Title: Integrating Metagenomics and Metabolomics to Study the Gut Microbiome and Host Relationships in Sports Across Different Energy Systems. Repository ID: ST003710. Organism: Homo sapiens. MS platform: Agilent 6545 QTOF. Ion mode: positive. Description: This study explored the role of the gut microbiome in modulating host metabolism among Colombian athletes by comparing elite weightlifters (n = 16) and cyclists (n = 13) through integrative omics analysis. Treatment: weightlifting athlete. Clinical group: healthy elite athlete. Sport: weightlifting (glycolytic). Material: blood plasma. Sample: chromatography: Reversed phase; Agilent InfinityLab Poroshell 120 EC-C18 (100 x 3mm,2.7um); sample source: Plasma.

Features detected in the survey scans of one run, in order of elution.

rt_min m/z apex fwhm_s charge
17.76 798.629 5.7e3 37 -
17.76 147.066 5.0e3 14 -
17.76 150.026 4.3e3 7 -
17.76 149.059 3.3e3 18 -
17.76 121.029 3.2e3 12 -
17.76 281.084 3.1e3 17 -
17.76 557.095 2.9e3 13 -
17.76 824.616 2.6e3 27 -
17.76 740.523 1.9e3 35 -
17.76 343.016 1.5e3 5 -
17.76 878.699 1.3e3 12 -
17.78 764.559 6.3e3 12 1
17.78 341.018 6.1e3 15 -
17.78 822.635 5.9e3 186 -
17.78 391.286 3.7e3 8 -
17.78 816.639 3.4e3 15 -
17.78 778.571 3.1e3 19 -
17.78 849.549 1.9e3 20 -
17.78 865.511 1.9e3 13 -
17.78 916.516 1.7e3 38 -
17.78 123.117 1.7e3 8 -
17.79 659.482 6.6e3 6 2
17.79 282.251 3.0e3 9 -
17.79 800.614 3.0e3 86 -
17.79 826.549 2.6e3 11 -
17.79 719.575 2.5e3 56 -
17.79 225.043 2.5e3 11 -
17.79 830.617 1.9e3 8 -
17.79 828.604 1.7e3 14 -
17.79 831.631 1.6e3 15 -
17.79 716.522 1.6e3 15 -
17.79 866.531 1.6e3 10 -
17.81 221.084 4.4e3 15 -
17.81 299.062 2.7e3 15 -
17.81 342.019 2.4e3 14 -
17.81 716.561 2.2e3 8 -
17.81 776.576 2.0e3 12 -
17.83 312.326 5.0e3 7 -
17.83 727.564 2.5e3 16 -
17.83 753.580 2.3e3 12 -
17.83 117.091 2.2e3 20 -
17.83 95.085 2.1e3 14 -
17.83 71.086 2.0e3 10 -
17.83 790.685 1.9e3 12 -
17.83 826.601 1.8e3 13 -
17.83 758.217 1.8e3 9 -
17.83 772.680 1.8e3 5 -
17.84 253.253 5.5e3 11 -
17.84 635.459 4.0e3 88 -
17.84 263.238 3.7e3 14 -
17.84 821.588 2.9e3 11 -
17.84 846.540 2.8e3 33 1
17.84 720.589 2.7e3 34 -
17.84 721.592 2.5e3 23 -
17.84 733.604 2.1e3 11 -
17.84 775.637 2.0e3 7 -
17.84 135.117 1.8e3 8 -
17.86 799.631 2.9e3 15 -
17.86 822.597 2.8e3 4 -
17.86 706.586 2.7e3 21 -
17.86 299.258 2.6e3 8 -
17.86 779.582 2.2e3 13 -
17.86 97.101 2.1e3 9 -
17.86 741.520 2.0e3 9 -
17.86 298.368 2.0e3 12 -
17.86 899.496 1.9e3 23 -
17.86 860.612 1.6e3 8 -
17.87 317.270 3.8e3 7 -
17.87 748.613 3.0e3 51 -
17.87 800.673 2.7e3 11 1
17.87 923.495 2.3e3 29 -
17.87 844.528 2.3e3 10 -
17.87 833.522 2.0e3 7 -
17.87 840.638 1.9e3 9 -
17.89 799.540 7.0e3 30 -
17.89 703.214 6.6e3 6 1
17.89 888.516 5.1e3 17 -
17.89 177.112 2.3e3 34 -
17.89 801.038 2.3e3 16 1
17.89 728.547 2.3e3 9 -
17.89 755.610 2.1e3 25 -
17.89 930.491 2.1e3 50 -
17.89 984.422 1.9e3 8 -
17.89 770.701 1.9e3 19 -
17.89 928.483 1.9e3 8 -
17.89 960.423 1.5e3 18 -
17.89 764.672 1.4e3 10 -
17.91 102.955 6.0e3 21 -
17.91 89.060 3.1e3 42 -
17.91 86.941 2.8e3 16 -
17.91 90.933 2.7e3 20 -
17.91 773.653 2.4e3 13 -
17.91 952.482 2.3e3 15 -
17.91 774.638 2.1e3 17 -
17.91 891.520 1.9e3 17 -
17.91 876.466 1.7e3 26 -
17.91 880.524 1.6e3 14 -
17.92 59.931 5.9e3 16 -
17.92 59.050 5.3e3 18 -
17.92 799.031 4.4e3 15 -
17.92 873.496 2.8e3 15 2
17.92 878.491 1.9e3 22 -
17.92 885.995 1.9e3 7 -
17.92 740.640 1.9e3 19 -
17.92 1035.430 1.8e3 5 1
17.92 336.326 1.8e3 9 -
17.92 870.510 1.7e3 12 -
17.92 872.498 1.7e3 9 -
17.92 861.553 1.5e3 5 -
17.94 250.863 7.9e3 9 -
17.94 747.600 4.4e3 16 -
17.94 1032.427 3.7e3 10 1
17.94 811.030 3.1e3 16 2
17.94 653.429 2.7e3 12 -
17.94 599.505 2.3e3 15 -
17.94 801.542 2.3e3 28 2
17.94 1008.426 2.1e3 13 -
17.94 715.576 2.1e3 24 -
17.94 485.358 2.0e3 20 -
17.94 192.858 1.9e3 14 -
17.94 57.943 1.6e3 19 -
17.94 897.455 1.6e3 11 -
17.96 885.499 7.5e3 19 -
17.96 118.967 6.5e3 18 -
17.96 133.086 3.7e3 119 -
17.96 150.863 2.8e3 5 -
17.96 526.330 2.1e3 18 -
17.96 924.493 2.1e3 28 -
17.96 954.488 2.0e3 11 -
17.96 150.026 2.0e3 8 -
17.96 126.967 1.9e3 23 -
17.96 194.853 1.8e3 8 -
17.96 868.504 1.8e3 8 -
17.96 896.529 1.7e3 16 -
17.97 87.937 5.2e3 21 -
17.97 800.034 3.6e3 17 2
17.97 149.875 3.3e3 8 -
17.97 702.562 2.4e3 12 -
17.97 764.522 2.3e3 17 -
17.97 326.788 2.2e3 12 -
17.97 148.868 2.2e3 12 -
17.97 324.791 2.1e3 7 -
17.97 493.715 1.8e3 11 -
17.97 279.093 1.8e3 14 -
17.97 520.439 1.5e3 7 -
17.99 84.946 7.1e3 19 -
17.99 252.858 5.0e3 10 -
17.99 99.968 3.8e3 22 -
17.99 115.964 2.8e3 31 -
17.99 185.077 2.4e3 14 -
17.99 720.582 2.4e3 11 -
17.99 910.512 2.1e3 22 -
17.99 119.087 2.0e3 7 -
18.01 889.524 3.4e3 34 1
18.01 361.168 3.0e3 19 -
18.01 764.562 2.5e3 10 -
18.01 1010.429 2.2e3 12 -
18.01 898.462 1.6e3 10 -
18.01 748.536 1.4e3 20 -
18.02 75.954 3.2e3 24 -
18.02 79.939 2.9e3 17 -
18.02 858.488 2.2e3 9 -
18.02 114.956 2.0e3 24 -
18.02 887.562 1.8e3 21 -
18.02 931.491 1.3e3 10 -
18.04 91.940 2.5e3 20 -
18.04 868.512 2.1e3 14 -
18.04 101.959 2.0e3 21 -
18.04 827.546 2.0e3 14 -
18.04 575.504 2.0e3 25 -
18.04 867.498 1.5e3 7 -
18.06 502.330 3.2e3 24 -
18.06 337.167 2.9e3 19 -
18.06 419.316 1.8e3 11 -
18.06 352.340 1.3e3 9 -
18.07 104.954 1.7e3 5 -
18.07 767.662 1.7e3 6 -
18.07 454.375 1.6e3 8 -
18.07 903.477 1.2e3 6 -
18.09 869.518 2.1e3 10 -
18.09 506.361 2.1e3 22 -
18.09 103.955 2.0e3 14 -
18.09 851.546 1.5e3 9 -
18.09 802.048 1.4e3 11 -
18.11 864.493 4.7e3 26 1
18.11 74.938 3.1e3 25 -
18.11 504.345 2.4e3 21 -
18.11 826.550 1.9e3 10 -
18.11 585.375 1.9e3 31 -
18.11 137.964 1.9e3 23 -
18.11 629.379 1.7e3 22 -
18.11 875.469 1.6e3 11 -
18.11 406.330 1.5e3 17 -
18.11 101.060 1.2e3 7 -
18.12 93.956 3.6e3 25 -
18.12 661.529 2.8e3 8 -
18.12 62.929 2.4e3 36 -
18.12 68.983 2.3e3 13 -
18.12 877.469 1.5e3 12 -
18.12 879.500 1.3e3 10 -
